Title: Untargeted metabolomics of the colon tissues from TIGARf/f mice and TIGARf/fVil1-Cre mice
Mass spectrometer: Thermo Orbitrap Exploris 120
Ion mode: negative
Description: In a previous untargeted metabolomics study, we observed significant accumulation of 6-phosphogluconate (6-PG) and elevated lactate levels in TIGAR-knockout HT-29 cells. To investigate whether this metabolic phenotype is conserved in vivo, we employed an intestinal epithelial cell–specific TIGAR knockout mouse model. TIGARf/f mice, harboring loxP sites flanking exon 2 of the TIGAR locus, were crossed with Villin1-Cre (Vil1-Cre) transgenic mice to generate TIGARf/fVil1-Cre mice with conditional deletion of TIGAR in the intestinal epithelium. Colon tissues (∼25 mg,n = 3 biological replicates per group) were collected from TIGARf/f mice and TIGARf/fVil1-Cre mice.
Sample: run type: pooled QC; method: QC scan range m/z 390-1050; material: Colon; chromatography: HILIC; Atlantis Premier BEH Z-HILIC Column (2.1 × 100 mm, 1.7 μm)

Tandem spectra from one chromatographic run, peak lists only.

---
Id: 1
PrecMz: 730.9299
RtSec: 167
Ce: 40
moz: [635.2826, 203.0871, 202.1028, 202.0788, 201.0718, 116.9725]
relInt: [3, 94, 6, 100, 36, 4]

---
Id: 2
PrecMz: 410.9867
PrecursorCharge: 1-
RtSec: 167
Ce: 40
moz: [247.0164, 246.9854, 233.8071, 219.0811, 203.0869, 202.0788, 201.0714, 124.9524, 101.9490, 59.0141]
relInt: [3, 3, 2, 3, 100, 89, 39, 2, 3, 6]

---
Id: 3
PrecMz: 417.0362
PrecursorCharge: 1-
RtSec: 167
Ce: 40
moz: [372.1877, 317.7498, 203.0869, 202.0788, 201.0715, 171.0283, 89.0244]
relInt: [3, 3, 100, 99, 49, 11, 26]

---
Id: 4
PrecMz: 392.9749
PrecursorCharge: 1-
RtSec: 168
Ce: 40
moz: [225.2538, 203.0872, 202.0788, 201.0714, 146.9832, 89.0245, 61.9887]
relInt: [3, 100, 97, 37, 5, 7, 6]

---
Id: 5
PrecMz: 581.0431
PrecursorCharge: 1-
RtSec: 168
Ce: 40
moz: [203.0874, 203.0518, 202.0788, 201.0715, 172.9471, 171.0279, 111.9220, 111.1495, 89.0246, 88.9250]
relInt: [100, 3, 93, 43, 4, 6, 3, 3, 5, 3]

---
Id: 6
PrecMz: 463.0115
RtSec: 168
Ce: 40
moz: [217.0038, 203.0867, 202.0788, 201.0715, 67.0547]
relInt: [8, 100, 90, 38, 3]

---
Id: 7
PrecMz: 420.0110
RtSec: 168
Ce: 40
moz: [203.0873, 202.0788, 201.0723, 174.0018, 61.9884]
relInt: [89, 100, 33, 7, 15]

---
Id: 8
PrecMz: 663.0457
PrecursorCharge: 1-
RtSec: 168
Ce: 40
moz: [502.7681, 255.1639, 222.1609, 211.2291, 203.0873, 202.0788, 201.0714, 171.0282, 89.0246, 86.8832, 61.9885]
relInt: [3, 3, 3, 3, 98, 100, 35, 5, 9, 3, 3]

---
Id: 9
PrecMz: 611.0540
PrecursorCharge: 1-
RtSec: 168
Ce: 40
moz: [237.2035, 219.0808, 203.0869, 202.0788, 202.0555, 201.0720, 201.0363, 89.0245]
relInt: [3, 3, 100, 91, 6, 30, 5, 8]

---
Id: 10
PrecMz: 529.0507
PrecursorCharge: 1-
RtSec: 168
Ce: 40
moz: [229.2189, 203.0869, 203.0518, 202.0788, 201.0716, 201.0366, 89.0247]
relInt: [4, 99, 3, 100, 39, 7, 14]

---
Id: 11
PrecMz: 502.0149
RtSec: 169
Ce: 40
moz: [365.9084, 324.8025, 203.0872, 202.0788, 201.0717, 174.0023, 104.8667, 97.1298, 61.9884]
relInt: [3, 3, 100, 89, 35, 5, 3, 3, 7]

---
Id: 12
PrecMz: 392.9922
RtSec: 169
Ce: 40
moz: [203.0870, 203.0516, 202.0788, 201.0711, 146.9831, 146.9682, 95.9306, 89.0242, 61.9885]
relInt: [100, 3, 92, 36, 6, 4, 3, 4, 6]

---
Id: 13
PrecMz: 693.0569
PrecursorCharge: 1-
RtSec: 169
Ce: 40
moz: [219.0837, 203.0872, 202.0788, 201.0717, 201.0373, 171.0278, 89.0245]
relInt: [3, 100, 94, 33, 3, 3, 6]

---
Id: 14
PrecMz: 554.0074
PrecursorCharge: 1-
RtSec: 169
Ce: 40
moz: [473.5682, 203.0873, 202.0788, 201.0712, 201.0475, 143.9917, 61.9886, 51.9890]
relInt: [3, 100, 98, 38, 4, 5, 10, 3]

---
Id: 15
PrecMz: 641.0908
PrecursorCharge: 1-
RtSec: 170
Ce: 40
moz: [219.0830, 203.0870, 202.9778, 202.0788, 201.0714, 61.9884]
relInt: [3, 100, 3, 92, 40, 5]

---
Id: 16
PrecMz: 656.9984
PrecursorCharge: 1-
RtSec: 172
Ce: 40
moz: [246.9809, 203.0873, 202.9764, 202.0788, 201.0716, 141.0175, 107.9422, 94.0454]
relInt: [2, 98, 2, 100, 40, 2, 2, 2]

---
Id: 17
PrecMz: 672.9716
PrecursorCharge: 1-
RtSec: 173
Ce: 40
moz: [203.0871, 202.9784, 202.0788, 201.0714]
relInt: [100, 3, 87, 39]

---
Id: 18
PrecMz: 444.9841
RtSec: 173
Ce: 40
moz: [354.9196, 327.1057, 203.0868, 202.0788, 201.0715, 196.0981, 163.8576, 116.9727]
relInt: [3, 3, 100, 87, 37, 3, 3, 4]

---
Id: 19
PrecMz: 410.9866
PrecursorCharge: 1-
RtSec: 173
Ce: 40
moz: [256.9624, 246.9829, 203.0871, 202.0788, 201.0715, 141.0175, 59.0139]
relInt: [2, 6, 95, 100, 35, 3, 3]

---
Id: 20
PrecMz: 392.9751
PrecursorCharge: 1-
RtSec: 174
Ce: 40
moz: [300.9208, 203.0872, 202.0788, 201.0719, 201.0518, 146.9828, 146.9668, 117.9797, 89.0247, 61.9886, 61.9073]
relInt: [3, 100, 94, 33, 4, 3, 5, 3, 4, 9, 2]

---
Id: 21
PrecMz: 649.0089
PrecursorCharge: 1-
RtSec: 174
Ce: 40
moz: [577.9644, 577.8031, 313.1675, 222.9394, 203.0872, 202.0788, 201.0711, 141.0172, 59.8896, 59.0140]
relInt: [3, 3, 3, 3, 99, 100, 34, 6, 3, 5]

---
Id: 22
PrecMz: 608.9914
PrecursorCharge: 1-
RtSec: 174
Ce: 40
moz: [588.1967, 321.8112, 203.0874, 202.9788, 202.0788, 201.0714, 121.1590, 116.9728]
relInt: [3, 4, 100, 3, 96, 47, 4, 5]

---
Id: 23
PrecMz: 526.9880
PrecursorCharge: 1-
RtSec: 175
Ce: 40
moz: [388.0603, 299.9765, 236.0534, 203.0867, 202.0788, 201.0712, 179.0351, 121.0127, 116.9727, 116.8974]
relInt: [3, 3, 3, 100, 91, 36, 3, 3, 6, 3]

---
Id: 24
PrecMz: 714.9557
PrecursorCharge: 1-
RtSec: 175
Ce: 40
moz: [619.7232, 246.0057, 222.9371, 203.0872, 202.0788, 201.0714, 148.9999, 144.9765, 141.0175, 54.0520]
relInt: [3, 3, 4, 100, 94, 43, 3, 3, 4, 3]

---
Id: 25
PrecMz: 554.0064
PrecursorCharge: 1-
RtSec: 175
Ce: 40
moz: [424.8311, 397.6731, 288.6948, 244.0665, 203.0870, 202.0788, 201.0716, 143.9919, 61.9885]
relInt: [3, 3, 3, 4, 100, 98, 38, 6, 12]

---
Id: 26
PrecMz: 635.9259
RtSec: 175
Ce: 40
moz: [634.1063, 623.2479, 515.8469, 261.0660, 203.0872, 202.9779, 202.0788, 201.0715, 143.9916, 119.9479, 61.9884]
relInt: [4, 3, 3, 3, 100, 4, 99, 43, 6, 3, 7]

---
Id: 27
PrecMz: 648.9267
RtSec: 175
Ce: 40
moz: [606.9097, 310.8268, 304.9425, 222.9382, 203.0868, 202.1025, 202.0788, 201.0714, 174.9968, 61.9884, 59.0139]
relInt: [3, 3, 3, 3, 100, 4, 88, 33, 3, 4, 7]

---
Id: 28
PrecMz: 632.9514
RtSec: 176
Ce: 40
moz: [238.9399, 222.9373, 203.0872, 203.0526, 202.0788, 201.0716, 141.0175, 105.0101, 59.0141]
relInt: [3, 4, 100, 4, 93, 35, 14, 3, 7]

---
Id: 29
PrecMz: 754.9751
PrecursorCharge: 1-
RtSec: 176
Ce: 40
moz: [410.9884, 328.9798, 250.8096, 246.9815, 236.9303, 227.0280, 203.0870, 202.0788, 201.0712, 141.0171, 61.9884, 54.0046]
relInt: [3, 3, 3, 8, 3, 3, 100, 91, 40, 5, 3, 2]

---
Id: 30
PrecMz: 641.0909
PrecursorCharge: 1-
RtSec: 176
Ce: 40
moz: [203.0869, 202.0788, 201.0712, 185.2208, 177.1765, 146.9668, 61.9884]
relInt: [100, 96, 35, 2, 3, 3, 5]

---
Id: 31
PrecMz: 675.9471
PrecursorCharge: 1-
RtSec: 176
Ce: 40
moz: [301.7500, 269.7537, 203.0871, 202.0788, 201.0715, 61.9883]
relInt: [3, 3, 100, 91, 37, 5]

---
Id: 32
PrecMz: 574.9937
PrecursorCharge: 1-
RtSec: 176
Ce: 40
moz: [246.9812, 203.0871, 202.0788, 201.0714, 141.0173, 59.0140]
relInt: [5, 100, 85, 34, 6, 4]

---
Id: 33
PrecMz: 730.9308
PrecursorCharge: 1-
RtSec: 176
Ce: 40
moz: [270.8045, 222.9364, 203.0872, 202.9785, 202.0788, 201.0709, 173.9765, 116.9730]
relInt: [3, 4, 100, 3, 100, 32, 3, 4]

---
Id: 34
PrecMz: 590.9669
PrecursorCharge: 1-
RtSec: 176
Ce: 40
moz: [462.0468, 425.0428, 246.9827, 203.0866, 202.0788, 202.0575, 201.0717, 174.8640, 151.8392, 141.0173, 119.1045, 81.9248, 78.9134, 59.0138]
relInt: [4, 3, 3, 100, 92, 4, 32, 3, 3, 7, 3, 3, 3, 5]

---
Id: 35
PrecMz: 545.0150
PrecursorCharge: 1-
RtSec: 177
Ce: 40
moz: [373.7372, 217.0028, 203.0869, 202.9770, 202.0788, 201.0715, 192.1135, 89.0465, 59.0142]
relInt: [3, 6, 99, 4, 100, 41, 3, 3, 4]

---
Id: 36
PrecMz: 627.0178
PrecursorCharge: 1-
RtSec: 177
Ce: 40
moz: [263.1745, 217.0021, 203.0867, 202.0788, 201.0710, 189.9323, 118.9691, 83.8731, 59.0140]
relInt: [3, 3, 100, 93, 33, 3, 3, 3, 3]

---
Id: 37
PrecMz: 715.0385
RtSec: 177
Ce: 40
moz: [537.0975, 456.8393, 386.9421, 349.0601, 222.9351, 203.0873, 202.9777, 202.0788, 201.0713, 141.0168, 88.9947, 59.0140]
relInt: [3, 3, 3, 3, 3, 100, 4, 89, 35, 6, 3, 3]

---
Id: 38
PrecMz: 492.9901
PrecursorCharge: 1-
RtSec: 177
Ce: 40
moz: [246.9806, 203.0870, 203.0517, 202.0788, 201.0714, 141.0182, 58.0806]
relInt: [4, 100, 4, 89, 35, 3, 3]

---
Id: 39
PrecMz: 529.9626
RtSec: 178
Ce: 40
moz: [203.0872, 202.0788, 201.0715, 132.8487, 119.9475, 119.0621, 72.9610, 61.9885]
relInt: [99, 100, 43, 3, 3, 3, 3, 6]

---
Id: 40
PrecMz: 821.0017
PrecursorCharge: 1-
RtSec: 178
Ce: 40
moz: [541.6557, 350.7313, 246.9827, 203.0870, 202.0788, 201.0717, 141.0172, 61.9885]
relInt: [3, 3, 4, 100, 95, 34, 5, 3]

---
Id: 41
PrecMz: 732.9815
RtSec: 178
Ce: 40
moz: [627.5909, 304.8960, 203.0872, 202.0788, 201.0715, 53.9969]
relInt: [3, 3, 100, 100, 38, 3]

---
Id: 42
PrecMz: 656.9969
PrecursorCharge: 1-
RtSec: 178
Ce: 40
moz: [410.9906, 328.9811, 246.9808, 203.0870, 202.9781, 202.0788, 201.0714, 141.0167, 61.9884, 59.0140]
relInt: [2, 3, 5, 100, 4, 97, 37, 4, 2, 3]

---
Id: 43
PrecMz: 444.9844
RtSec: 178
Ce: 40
moz: [285.8937, 219.0817, 203.0872, 202.9778, 202.0788, 201.0716, 116.9731, 115.0108]
relInt: [2, 3, 100, 2, 96, 34, 5, 2]

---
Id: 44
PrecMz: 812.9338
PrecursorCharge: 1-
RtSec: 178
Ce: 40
moz: [606.9486, 219.0824, 203.0873, 202.9789, 202.0788, 201.0715, 61.9884, 54.0477]
relInt: [2, 3, 100, 3, 97, 40, 3, 2]

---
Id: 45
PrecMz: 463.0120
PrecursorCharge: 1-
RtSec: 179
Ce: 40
moz: [217.0032, 203.0870, 202.9781, 202.0788, 201.0716, 59.0140]
relInt: [12, 100, 2, 95, 35, 6]

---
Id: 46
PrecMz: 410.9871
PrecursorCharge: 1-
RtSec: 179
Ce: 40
moz: [246.9798, 224.1065, 219.0820, 203.0872, 202.0788, 201.0719, 201.0340, 141.0170, 130.0355, 59.0139]
relInt: [3, 2, 3, 99, 100, 46, 3, 4, 2, 6]

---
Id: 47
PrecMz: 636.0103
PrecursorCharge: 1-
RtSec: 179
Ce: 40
moz: [307.9154, 203.0871, 202.0788, 201.8891, 201.0714, 143.9921, 61.9885]
relInt: [3, 100, 92, 2, 42, 5, 7]

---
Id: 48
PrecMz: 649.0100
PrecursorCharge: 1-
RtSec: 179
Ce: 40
moz: [222.9361, 219.0827, 203.0872, 202.9786, 202.0788, 201.0714, 141.0174, 116.9728, 59.0140]
relInt: [2, 3, 100, 3, 89, 40, 4, 2, 3]

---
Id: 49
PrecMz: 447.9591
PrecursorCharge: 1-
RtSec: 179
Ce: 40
moz: [219.0811, 203.0874, 202.0788, 202.0535, 201.0715, 119.9474, 61.9884]
relInt: [2, 100, 93, 3, 40, 2, 4]

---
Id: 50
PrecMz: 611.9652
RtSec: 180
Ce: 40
moz: [297.7097, 219.0827, 203.0871, 202.9773, 202.1143, 202.0788, 201.0717, 119.9474, 61.9887]
relInt: [2, 3, 100, 2, 2, 89, 33, 4, 3]

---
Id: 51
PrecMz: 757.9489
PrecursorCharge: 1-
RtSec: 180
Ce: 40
moz: [625.3066, 331.9604, 203.0870, 202.9777, 202.0788, 201.0715, 61.9884]
relInt: [2, 4, 100, 3, 91, 37, 4]

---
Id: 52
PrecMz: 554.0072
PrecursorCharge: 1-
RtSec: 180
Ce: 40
moz: [203.0872, 202.1029, 202.0788, 201.0718, 201.0497, 143.9917, 61.9884]
relInt: [100, 5, 92, 37, 3, 6, 14]

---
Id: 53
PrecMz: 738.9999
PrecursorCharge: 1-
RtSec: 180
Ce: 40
moz: [410.9851, 328.9823, 246.9816, 203.0872, 202.9769, 202.0788, 201.0712, 141.0170, 59.0140]
relInt: [5, 4, 6, 100, 5, 97, 41, 4, 6]

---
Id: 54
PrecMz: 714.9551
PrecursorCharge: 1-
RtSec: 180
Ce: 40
moz: [386.9430, 329.8838, 304.9387, 222.9377, 203.0871, 202.1028, 202.0788, 201.0715, 141.0171, 133.1252, 116.9730, 59.0141]
relInt: [4, 3, 4, 5, 98, 6, 100, 33, 5, 3, 4, 4]

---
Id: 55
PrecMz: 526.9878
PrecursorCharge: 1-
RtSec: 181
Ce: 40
moz: [459.9403, 368.8410, 361.9832, 303.0198, 203.0873, 202.0788, 201.0721, 116.9728, 59.0140, 53.0520, 50.0775]
relInt: [3, 3, 3, 3, 100, 95, 46, 6, 3, 3, 3]

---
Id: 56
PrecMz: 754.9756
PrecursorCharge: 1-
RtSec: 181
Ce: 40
moz: [722.6535, 410.9884, 328.9872, 246.9829, 203.0871, 202.0788, 201.0718, 171.1599, 141.0174, 93.8556, 61.9883, 59.0139]
relInt: [2, 3, 3, 7, 100, 82, 40, 3, 4, 3, 3, 3]

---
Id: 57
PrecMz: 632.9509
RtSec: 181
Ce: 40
moz: [606.9283, 305.0254, 304.9417, 228.9402, 222.9386, 203.0871, 203.0504, 202.0788, 202.0552, 201.0718, 141.0173, 121.9642, 116.9728, 79.0557, 61.9886, 59.0141]
relInt: [3, 3, 4, 3, 7, 100, 5, 98, 2, 38, 18, 2, 5, 3, 3, 10]

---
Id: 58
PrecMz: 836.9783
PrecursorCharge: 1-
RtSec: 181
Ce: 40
moz: [555.1495, 410.9874, 246.9808, 232.0940, 229.0797, 203.0869, 203.0502, 202.0788, 201.0715, 91.9990, 61.9884]
relInt: [3, 3, 5, 3, 3, 100, 5, 88, 53, 3, 3]

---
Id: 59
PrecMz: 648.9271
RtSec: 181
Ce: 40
moz: [504.4114, 288.2674, 223.0208, 222.9379, 203.0871, 202.9793, 202.0788, 201.0716, 141.0172, 61.9884, 59.0141]
relInt: [4, 3, 3, 5, 97, 3, 100, 48, 9, 4, 6]

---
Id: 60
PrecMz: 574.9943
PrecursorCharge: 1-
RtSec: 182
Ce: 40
moz: [382.8737, 382.4397, 328.9871, 246.9829, 219.0815, 203.0874, 202.0788, 201.0715, 185.8392, 172.9669, 141.0168, 59.0142]
relInt: [3, 3, 4, 5, 3, 100, 96, 33, 3, 3, 5, 3]

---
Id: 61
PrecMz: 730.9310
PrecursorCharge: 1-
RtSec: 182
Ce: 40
moz: [640.0237, 386.9406, 297.6953, 222.9383, 213.8173, 203.0872, 202.0788, 201.0716, 181.8548, 141.0178, 110.9850, 61.9885, 58.8950]
relInt: [3, 3, 3, 4, 3, 94, 100, 45, 3, 3, 3, 3, 3]

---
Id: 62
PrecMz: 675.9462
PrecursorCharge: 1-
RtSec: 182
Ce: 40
moz: [413.9705, 390.4449, 331.9624, 233.8579, 203.0871, 202.0788, 201.0714, 67.0145, 61.9885]
relInt: [3, 3, 3, 3, 100, 89, 41, 3, 6]

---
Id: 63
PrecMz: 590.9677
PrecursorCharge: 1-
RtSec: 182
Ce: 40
moz: [488.8768, 343.0894, 328.9865, 246.9791, 203.0873, 202.0788, 201.0715, 141.0172, 59.0138]
relInt: [3, 3, 4, 3, 100, 95, 40, 3, 4]
